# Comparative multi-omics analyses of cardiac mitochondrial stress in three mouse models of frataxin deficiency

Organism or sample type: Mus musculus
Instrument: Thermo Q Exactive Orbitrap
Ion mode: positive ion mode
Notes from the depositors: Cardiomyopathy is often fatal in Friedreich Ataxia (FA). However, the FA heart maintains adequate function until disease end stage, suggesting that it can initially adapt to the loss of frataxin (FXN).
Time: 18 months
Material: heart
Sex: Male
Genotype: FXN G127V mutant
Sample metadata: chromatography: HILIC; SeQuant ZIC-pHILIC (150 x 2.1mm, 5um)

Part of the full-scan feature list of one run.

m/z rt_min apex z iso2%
118.065 11.53 4.9e4 - -
178.050 11.53 4.6e4 - -
517.092 11.53 4.2e4 - -
227.223 11.53 4.1e4 - -
199.108 11.53 3.9e4 - -
435.128 11.55 2.4e5 - -
148.072 11.55 1.8e5 - -
274.069 11.55 1.7e5 - -
466.124 11.55 1.4e5 - -
359.148 11.55 1.3e5 - -
323.181 11.55 1.2e5 - -
148.075 11.55 1.1e5 - -
502.096 11.55 1.0e5 - -
488.107 11.55 8.7e4 - -
230.051 11.55 7.9e4 - -
637.233 11.55 7.2e4 - -
140.071 11.55 5.9e4 - -
159.100 11.55 4.6e4 - -
75.031 11.55 4.2e4 - -
213.094 11.55 3.9e4 - -
230.096 11.55 3.6e4 - -
147.092 11.55 3.5e4 - -
166.086 11.57 1.4e5 - -
227.061 11.57 1.3e5 - -
140.082 11.57 8.9e4 - -
155.082 11.57 8.7e4 - -
790.105 11.57 8.5e4 - -
131.118 11.57 8.4e4 - -
150.077 11.57 5.9e4 - -
130.061 11.57 5.7e4 - -
206.114 11.57 5.1e4 - -
98.060 11.57 4.9e4 - -
273.066 11.57 4.2e4 - -
133.076 11.57 4.1e4 - -
287.055 11.57 3.3e4 - -
155.118 11.57 3.2e4 - -
261.156 11.59 2.2e5 - -
310.057 11.59 2.1e5 - -
355.043 11.59 1.4e5 - -
317.095 11.59 1.3e5 - -
271.104 11.59 9.9e4 - -
285.119 11.59 7.7e4 - -
180.045 11.59 7.4e4 - -
334.064 11.59 7.1e4 - -
274.103 11.59 7.1e4 - -
165.114 11.59 6.7e4 - -
175.119 11.59 6.7e4 - -
147.113 11.59 6.5e4 - -
436.143 11.59 4.8e4 - -
146.060 11.59 4.0e4 - -
142.050 11.59 4.0e4 - -
153.139 11.59 3.4e4 - -
185.022 11.59 3.4e4 - -
210.113 11.59 3.2e4 - -
296.051 11.62 9.8e4 - -
185.092 11.62 7.1e4 - -
215.158 11.62 5.8e4 - -
337.561 11.62 5.6e4 - -
259.191 11.62 5.2e4 - -
533.078 11.62 5.1e4 - -
309.166 11.62 5.0e4 - -
652.229 11.62 4.9e4 - -
181.097 11.62 4.2e4 - -
342.140 11.62 4.1e4 - -
124.024 11.62 4.0e4 - -
191.082 11.62 3.7e4 - -
689.117 11.62 3.6e4 - -
202.108 11.62 3.5e4 - -
309.059 11.62 3.4e4 - -
706.124 11.62 3.2e4 - -
236.073 11.62 2.9e4 - -
167.118 11.62 2.8e4 - -
144.066 11.64 2.2e5 - -
466.099 11.64 8.0e4 - -
254.069 11.64 7.1e4 - -
347.044 11.64 5.8e4 - -
235.081 11.64 5.4e4 - -
348.233 11.64 4.0e4 - -
325.062 11.64 3.8e4 - -
239.150 11.64 3.0e4 - -
319.045 11.66 2.4e5 - -
325.049 11.66 1.0e5 - -
341.027 11.66 5.8e4 - -
184.046 11.66 3.3e4 - -
154.005 11.66 2.9e4 - -
263.160 11.66 2.9e4 - -
303.068 11.68 1.8e5 - -
319.120 11.68 1.3e5 - -
259.151 11.68 1.3e5 - -
206.654 11.68 1.2e5 - -
452.083 11.68 8.3e4 - -
281.098 11.68 5.6e4 - -
212.087 11.68 2.8e4 - -
124.051 11.68 2.7e4 - -
347.229 11.70 2.0e5 - -
442.186 11.70 8.7e4 - -
294.088 11.70 6.6e4 - -
288.119 11.70 5.7e4 - -
270.148 11.70 5.7e4 - -
216.036 11.70 5.4e4 - -
291.069 11.70 4.1e4 - -
126.091 11.70 3.4e4 - -
227.125 11.70 2.8e4 - -
87.055 11.70 2.7e4 - -
186.113 11.70 2.7e4 - -
74.071 11.70 2.4e4 - -
184.065 11.70 2.4e4 - -
200.059 11.70 2.3e4 - -
74.024 11.72 1.9e5 - -
175.072 11.72 1.4e5 - -
255.065 11.72 6.3e4 - -
115.050 11.72 5.5e4 - -
290.053 11.72 5.4e4 - -
330.553 11.72 4.6e4 - -
557.116 11.72 4.3e4 - -
245.061 11.72 4.2e4 - -
213.018 11.72 3.8e4 - -
322.070 11.72 3.6e4 - -
257.062 11.72 3.5e4 - -
184.097 11.72 3.3e4 - -
163.116 11.72 2.8e4 - -
242.064 11.72 2.6e4 - -
291.049 11.74 4.2e4 - -
219.098 11.74 3.7e4 - -
193.983 11.74 3.7e4 - -
560.162 11.74 3.4e4 - -
479.076 11.74 2.8e4 - -
212.022 11.74 2.7e4 - -
238.092 11.74 2.6e4 - -
156.027 11.76 2.3e5 - -
422.089 11.76 1.5e5 1 -
254.045 11.76 1.1e5 - -
267.082 11.76 7.5e4 - -
135.042 11.76 5.5e4 - -
167.093 11.76 4.4e4 - -
311.046 11.76 3.5e4 - -
276.119 11.78 1.7e5 - -
438.067 11.78 1.6e5 - -
289.064 11.78 6.7e4 - -
424.077 11.78 6.4e4 - -
446.060 11.78 6.3e4 - -
114.070 11.78 5.2e4 - -
114.063 11.78 4.1e4 - -
133.105 11.78 3.9e4 - -
238.067 11.78 3.5e4 - -
262.092 11.78 3.2e4 - -
259.051 11.78 3.2e4 - -
259.059 11.78 3.0e4 - -
247.129 11.78 3.0e4 - -
198.124 11.78 2.7e4 - -
114.111 11.78 2.5e4 - -
327.011 11.80 2.0e5 - -
311.034 11.80 2.0e5 1 16
280.103 11.80 7.3e4 - -
291.041 11.80 7.1e4 - -
256.093 11.80 5.2e4 - -
460.050 11.80 4.4e4 - -
273.040 11.80 3.5e4 - -
466.054 11.80 2.7e4 - -
290.085 11.80 2.7e4 - -
333.028 11.83 1.8e5 - -
527.159 11.83 1.5e5 1 -
232.141 11.83 1.1e5 - -
204.087 11.83 7.9e4 - -
355.010 11.83 4.7e4 - -
482.031 11.83 4.4e4 - -
204.134 11.83 3.8e4 - -
199.044 11.83 3.8e4 - -
212.053 11.83 3.7e4 - -
298.102 11.83 3.2e4 - -
313.023 11.83 3.1e4 - -
297.968 11.83 3.1e4 - -
250.051 11.85 1.9e5 - -
151.087 11.85 1.4e5 - -
189.160 11.85 1.1e5 - -
271.046 11.85 7.6e4 - -
219.035 11.85 3.6e4 - -
218.125 11.85 3.4e4 - -
169.058 11.87 9.9e4 - -
318.203 11.87 6.9e4 - -
332.095 11.87 6.1e4 - -
336.078 11.87 5.2e4 - -
261.121 11.87 4.4e4 - -
522.204 11.89 5.9e4 - -
199.991 11.89 5.5e4 - -
238.017 11.89 4.7e4 - -
253.995 11.89 2.9e4 - -
393.298 11.89 2.4e4 - -
344.006 11.91 6.5e4 - -
263.061 11.91 5.5e4 - -
222.005 11.91 5.4e4 - -
128.954 11.91 3.3e4 - -
320.066 11.91 2.3e4 - -
144.102 11.93 1.0e5 - -
333.169 11.93 8.5e4 - -
190.119 11.93 6.9e4 - -
276.155 11.93 6.0e4 - -
112.087 11.93 5.2e4 - -
410.981 11.93 4.6e4 - -
262.140 11.93 4.5e4 - -
